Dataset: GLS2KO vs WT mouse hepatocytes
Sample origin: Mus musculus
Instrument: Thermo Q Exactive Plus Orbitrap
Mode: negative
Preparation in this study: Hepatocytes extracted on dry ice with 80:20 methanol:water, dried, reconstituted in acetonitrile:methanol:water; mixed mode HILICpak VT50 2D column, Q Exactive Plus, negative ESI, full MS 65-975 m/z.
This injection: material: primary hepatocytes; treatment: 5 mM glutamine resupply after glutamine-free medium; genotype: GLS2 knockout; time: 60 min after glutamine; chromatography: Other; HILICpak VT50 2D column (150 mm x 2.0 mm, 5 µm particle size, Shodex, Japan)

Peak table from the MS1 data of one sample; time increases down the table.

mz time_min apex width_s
68.0142 22.72 9.4e4 5
127.0516 22.75 2.3e5 3
126.7595 22.75 1.9e5 6
96.8724 22.75 1.3e5 6
99.0499 22.75 1.1e5 3
510.8592 22.76 1.3e5 19
273.9915 22.76 1.3e5 34
428.8567 22.76 5.5e4 28
91.0037 22.78 2.8e5 15
315.9635 22.78 2.6e5 30
65.0144 22.78 1.9e5 12
327.9821 22.78 1.1e5 30
286.0102 22.78 1.1e5 29
68.0142 22.78 9.0e4 12
728.7981 22.78 5.2e4 19
126.9257 22.82 5.4e4 6
126.8844 22.83 5.8e4 5
127.0511 22.88 3.2e5 7
65.0145 22.88 2.1e5 8
97.0672 22.88 2.1e5 7
126.8583 22.88 6.3e4 6
271.9944 22.89 2.3e5 33
102.0560 22.89 2.3e5 14
215.8377 22.89 1.5e5 48
126.7598 22.89 9.6e4 7
96.8726 22.89 6.3e4 4
126.9249 22.91 8.0e4 8
99.0495 22.92 1.5e5 11
98.8482 22.94 1.3e5 7
194.9375 22.94 5.0e4 8
126.9250 22.95 7.4e4 4
126.8855 22.95 6.4e4 6
126.8849 22.97 8.3e4 9
126.9260 22.97 5.9e4 4
68.0141 22.99 7.8e4 4
188.9055 23.01 3.8e5 43
72.9931 23.01 1.6e5 25
101.0243 23.01 1.4e5 36
127.0519 23.04 7.0e4 6
486.9192 23.05 9.2e4 26
366.9606 23.05 6.5e4 20
126.2135 23.11 5.4e4 11
127.0518 23.13 1.5e5 6
97.0676 23.14 6.5e4 10
343.0204 23.17 2.0e5 16
101.0244 23.17 1.6e5 22
388.9425 23.17 1.2e5 27
316.0210 23.17 1.1e5 17
298.9188 23.18 2.7e5 15
127.0510 23.18 2.5e5 5
126.7587 23.18 2.2e5 4
114.9363 23.18 1.7e5 124
68.0142 23.18 1.0e5 23
96.8718 23.18 7.8e4 4
122.9759 23.18 6.0e4 14
121.0295 23.20 1.8e5 5
98.8488 23.20 9.3e4 7
131.0349 23.21 3.1e5 5
130.0872 23.21 1.7e5 5
202.0722 23.21 1.5e5 5
101.0608 23.21 8.0e4 4
99.0088 23.21 7.7e4 14
171.0663 23.21 7.6e4 5
173.0819 23.21 6.0e4 6
187.0976 23.21 5.8e4 5
73.0295 23.21 5.2e4 5
126.7598 23.26 1.7e5 4
65.0145 23.26 1.5e5 7
99.0500 23.26 1.4e5 5
290.9653 23.26 1.1e5 20
238.9939 23.26 8.0e4 19
226.8303 23.26 5.6e4 45
313.8911 23.27 1.4e5 10
97.0672 23.27 9.8e4 9
126.9248 23.29 9.4e4 9
72.9931 23.30 1.2e5 5
99.0496 23.30 1.1e5 10
126.8844 23.30 7.7e4 10
65.0145 23.32 1.6e5 13
345.9742 23.32 1.6e5 27
98.8483 23.32 1.4e5 4
96.8719 23.32 9.7e4 4
74.9423 23.32 5.8e4 3
127.0523 23.33 9.4e4 12
126.2140 23.38 7.2e4 11
127.6017 23.38 7.1e4 5
102.0560 23.39 2.8e5 33
370.9129 23.39 1.6e5 17
356.8971 23.41 1.3e5 36
126.8582 23.41 7.2e4 18
127.0511 23.43 4.0e5 3
72.9931 23.43 1.3e5 8
232.9445 23.43 6.7e4 43
126.9518 23.43 6.4e4 8
126.9251 23.45 1.0e5 5
198.9180 23.45 9.9e4 15
126.8841 23.45 5.9e4 6
246.8639 23.46 1.7e5 38
126.8852 23.46 1.1e5 9
294.0361 23.46 6.4e4 39
